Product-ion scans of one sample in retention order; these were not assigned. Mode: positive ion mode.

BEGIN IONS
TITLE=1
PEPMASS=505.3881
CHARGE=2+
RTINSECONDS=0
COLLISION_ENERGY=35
133.0853 100
173.4561 87
173.4657 56
176.9563 15
177.1113 57
187.9159 15
189.8137 13
199.1248 18
221.1375 25
251.8554 14
326.5420 15
362.2211 21
371.4648 15
374.1769 20
461.2877 14
614.0700 15
652.4118 21
737.4962 18
END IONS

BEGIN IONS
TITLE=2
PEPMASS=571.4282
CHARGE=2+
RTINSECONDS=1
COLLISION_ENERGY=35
133.0853 100
164.9734 14
173.4616 48
177.1113 26
199.1241 20
199.9554 14
221.1372 31
221.6397 14
226.5881 14
268.5964 15
290.2853 19
341.3402 20
357.2139 17
417.2701 15
426.7292 15
433.8693 18
585.2312 18
985.0826 17
END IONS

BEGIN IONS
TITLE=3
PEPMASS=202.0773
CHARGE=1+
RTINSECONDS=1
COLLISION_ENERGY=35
86.0937 3
138.0905 3
202.0770 100
END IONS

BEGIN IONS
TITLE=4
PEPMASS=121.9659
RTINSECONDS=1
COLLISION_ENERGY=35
67.9437 80
79.0538 100
81.0572 89
101.8615 80
106.8781 90
111.1365 98
119.8997 90
END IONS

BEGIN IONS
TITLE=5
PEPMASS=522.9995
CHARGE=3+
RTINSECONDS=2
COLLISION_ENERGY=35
133.0852 100
147.3378 23
147.3467 31
147.3551 49
147.3641 26
147.3731 37
167.5113 21
173.4581 45
177.1111 58
177.9123 22
189.3705 22
192.4693 25
199.1249 23
341.0789 22
465.9599 31
665.3692 25
689.9769 27
1291.6360 23
END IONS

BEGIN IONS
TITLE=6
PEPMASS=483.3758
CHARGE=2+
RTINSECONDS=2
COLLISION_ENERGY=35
106.2232 5
133.0855 16
136.3465 5
141.6326 8
156.8926 6
173.4532 20
173.4627 100
177.1118 11
224.0193 7
230.9561 8
297.1160 7
437.2370 7
938.2134 8
END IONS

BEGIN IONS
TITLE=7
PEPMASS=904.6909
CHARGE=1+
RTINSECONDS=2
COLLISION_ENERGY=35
119.0502 34
133.0853 100
344.2294 60
405.7873 70
416.0905 66
468.7011 67
528.1878 61
888.6627 80
END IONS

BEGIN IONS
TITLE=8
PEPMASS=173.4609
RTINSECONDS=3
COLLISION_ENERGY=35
60.9104 98
62.9772 79
81.0287 100
109.1281 90
END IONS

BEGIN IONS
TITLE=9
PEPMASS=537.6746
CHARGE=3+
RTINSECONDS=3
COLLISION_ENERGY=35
173.4558 53
173.4654 41
177.1113 19
197.5276 9
245.5415 10
265.1640 12
281.2939 36
282.2782 100
299.3045 33
395.9229 12
408.4089 10
415.4461 11
576.0354 12
584.7859 15
773.1608 10
803.7928 12
944.7108 12
1423.5642 15
END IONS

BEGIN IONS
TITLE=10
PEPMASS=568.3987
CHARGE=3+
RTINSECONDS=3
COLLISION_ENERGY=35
147.3467 60
147.3553 92
147.3632 77
147.3723 44
165.2341 46
170.3087 44
173.4597 85
177.1115 59
262.8217 44
265.6756 52
307.9607 43
311.8802 56
536.9289 55
543.0330 58
551.4487 100
696.4318 54
1182.9210 56
1331.3220 51
END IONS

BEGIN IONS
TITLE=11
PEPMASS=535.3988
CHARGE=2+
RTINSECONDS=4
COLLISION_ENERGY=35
133.0853 24
134.9209 10
173.4594 100
177.1111 11
201.0446 8
228.2124 10
288.3258 9
295.7052 9
335.0913 10
338.4900 9
382.2489 9
479.6070 9
489.8035 9
582.3435 12
891.8157 10
918.5175 10
920.6432 9
1005.8251 10
END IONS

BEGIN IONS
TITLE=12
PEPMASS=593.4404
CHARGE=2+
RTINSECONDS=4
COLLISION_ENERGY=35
133.0853 82
139.8781 38
147.3299 41
147.3416 43
147.3493 72
147.3599 70
147.3696 54
147.3792 38
155.6602 37
173.4591 100
177.1109 49
181.7743 44
289.6575 42
297.8029 53
334.3760 57
397.6496 49
786.7980 50
796.0971 49
END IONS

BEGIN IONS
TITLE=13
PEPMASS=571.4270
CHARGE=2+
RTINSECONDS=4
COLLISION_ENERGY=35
117.0903 15
124.6639 15
133.0852 100
133.4029 13
137.7822 14
143.6324 17
146.2851 18
157.0855 15
173.4548 31
173.4629 28
177.1113 45
221.1367 20
221.6395 18
299.9424 16
358.4808 19
504.4265 21
563.4149 25
1106.3279 20
END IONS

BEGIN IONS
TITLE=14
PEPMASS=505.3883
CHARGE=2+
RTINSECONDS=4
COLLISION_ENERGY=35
133.0852 100
173.4613 26
177.1113 56
190.9259 13
194.0683 15
217.8913 14
221.1380 16
236.8681 12
283.5675 14
362.2217 38
529.0023 15
547.3301 19
556.1846 14
636.3907 15
665.5647 15
719.0727 13
746.9359 15
769.2947 17
END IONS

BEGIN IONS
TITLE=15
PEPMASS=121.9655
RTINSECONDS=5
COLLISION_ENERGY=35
72.8803 60
77.0794 54
80.0490 100
93.0571 64
END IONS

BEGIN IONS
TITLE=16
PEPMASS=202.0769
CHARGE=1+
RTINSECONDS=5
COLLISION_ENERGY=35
69.0284 4
80.9426 3
94.9264 3
202.0769 100
END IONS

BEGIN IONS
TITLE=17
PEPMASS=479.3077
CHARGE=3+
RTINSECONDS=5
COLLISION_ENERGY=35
133.0852 100
147.3425 47
147.3512 48
147.3597 98
147.3681 39
173.4582 70
199.1246 45
221.1375 62
255.5224 36
276.1544 35
641.3563 37
648.6629 42
759.0710 39
760.4295 36
816.8619 46
1324.6492 38
1370.1385 46
1379.6583 45
END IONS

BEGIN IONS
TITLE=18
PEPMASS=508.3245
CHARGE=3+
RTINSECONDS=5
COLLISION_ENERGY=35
133.0853 38
173.4604 100
177.1113 22
221.1376 19
221.9936 14
231.7377 12
239.0952 12
239.1486 12
301.6682 12
340.0506 13
491.4290 67
539.4596 14
548.2117 14
899.5358 15
961.4983 14
1150.7008 16
1418.6935 14
1512.1133 13
END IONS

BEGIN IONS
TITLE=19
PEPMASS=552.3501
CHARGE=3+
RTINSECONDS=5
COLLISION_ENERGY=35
136.3984 24
139.3154 22
173.4634 58
177.1114 58
187.7267 21
199.1246 32
216.9945 26
221.1378 34
238.1761 27
535.4558 100
736.1546 28
1506.9260 31
END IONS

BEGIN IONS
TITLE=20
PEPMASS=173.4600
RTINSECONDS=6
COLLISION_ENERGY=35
50.1229 5
58.8061 5
61.2138 6
98.3945 6
125.0438 5
139.3279 5
173.4599 100
END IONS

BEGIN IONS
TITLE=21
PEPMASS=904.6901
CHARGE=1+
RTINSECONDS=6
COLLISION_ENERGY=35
104.8923 49
129.1121 67
133.0851 100
151.0625 75
253.1417 84
294.7111 86
488.3976 85
END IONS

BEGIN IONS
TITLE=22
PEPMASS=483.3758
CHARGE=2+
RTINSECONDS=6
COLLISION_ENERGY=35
99.3506 17
102.3953 14
109.7081 12
115.0097 13
115.7632 18
120.5389 17
133.0853 71
142.5101 17
154.9505 17
173.4620 100
177.1112 50
217.4147 23
218.3297 24
284.1759 22
340.2087 26
END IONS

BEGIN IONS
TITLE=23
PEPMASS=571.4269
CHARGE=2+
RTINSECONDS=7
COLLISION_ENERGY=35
117.0902 13
133.0852 91
135.9230 12
137.7818 12
151.6992 14
155.3330 15
159.9286 13
173.4545 51
173.4640 100
177.1115 35
197.7485 17
221.1374 21
235.7586 14
281.4997 15
428.7651 20
497.9641 17
563.4134 19
763.3653 16
END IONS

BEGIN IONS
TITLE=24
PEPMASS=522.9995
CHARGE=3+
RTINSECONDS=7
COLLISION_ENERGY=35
133.0851 42
173.4581 100
173.4674 19
177.1112 19
179.9346 10
199.1242 13
208.3614 12
447.4390 13
524.9350 14
527.5624 11
556.4728 12
601.5378 11
649.7918 11
665.4173 16
787.7446 12
1022.5601 15
1040.1714 13
1161.1266 14
END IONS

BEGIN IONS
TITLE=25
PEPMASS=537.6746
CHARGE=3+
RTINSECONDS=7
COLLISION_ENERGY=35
156.6059 12
173.4547 48
173.4643 74
176.5748 10
177.1116 26
178.9989 12
199.1522 12
221.1375 16
243.1552 13
281.2943 50
282.2780 100
283.2824 22
299.3048 28
404.9353 12
669.7976 13
670.5518 13
675.2735 13
1129.5156 18
END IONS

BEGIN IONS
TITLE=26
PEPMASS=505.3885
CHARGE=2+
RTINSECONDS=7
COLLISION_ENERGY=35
128.5406 7
133.0852 67
173.4588 100
177.1113 24
191.6353 10
199.1240 14
221.1372 15
239.4967 8
241.5249 8
266.8026 10
310.8969 11
326.0274 8
362.2217 18
392.7972 10
497.3795 9
652.4093 12
753.4963 10
771.0298 11
END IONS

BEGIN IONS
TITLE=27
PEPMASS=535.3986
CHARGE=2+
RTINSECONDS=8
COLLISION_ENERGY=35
113.8032 33
118.9755 29
123.5378 32
133.0853 100
173.4638 82
173.6050 35
175.5600 40
177.1110 65
177.8889 44
202.7368 44
206.4776 39
221.1373 38
471.7914 56
526.0567 47
543.6840 42
660.8704 49
667.0782 58
689.9770 46
END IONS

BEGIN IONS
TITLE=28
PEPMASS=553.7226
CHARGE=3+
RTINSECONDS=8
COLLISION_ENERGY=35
173.4569 100
173.4659 40
177.1115 25
196.9094 12
199.1237 16
221.1374 15
245.0707 12
247.1299 11
262.6053 13
283.9498 11
337.6873 13
347.5356 13
355.0704 24
371.1014 22
517.5620 16
610.7184 12
644.4134 15
1475.1776 16
END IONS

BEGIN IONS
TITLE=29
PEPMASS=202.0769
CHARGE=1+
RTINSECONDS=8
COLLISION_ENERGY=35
68.9011 3
69.0000 3
82.9043 3
85.8979 4
87.8796 4
124.8401 3
202.0770 100
END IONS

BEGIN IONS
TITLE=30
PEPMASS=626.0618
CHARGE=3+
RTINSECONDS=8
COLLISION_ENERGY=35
157.0459 55
173.4584 100
200.7047 60
206.8443 61
233.1534 67
243.2385 57
270.2298 69
306.8921 66
313.7092 57
609.6516 69
694.3171 70
926.7631 85
1361.8784 84
1471.5887 73
END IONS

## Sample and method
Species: Homo sapiens
MS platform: Obitrap ID-X Tribrid
Material: tibial bone
Clinical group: deceased body donor
Method: HILIC, positive ESI, metabolomics
Time: 2-10 days (fresh, pre-placement)
Decomposition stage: Fresh
Dataset: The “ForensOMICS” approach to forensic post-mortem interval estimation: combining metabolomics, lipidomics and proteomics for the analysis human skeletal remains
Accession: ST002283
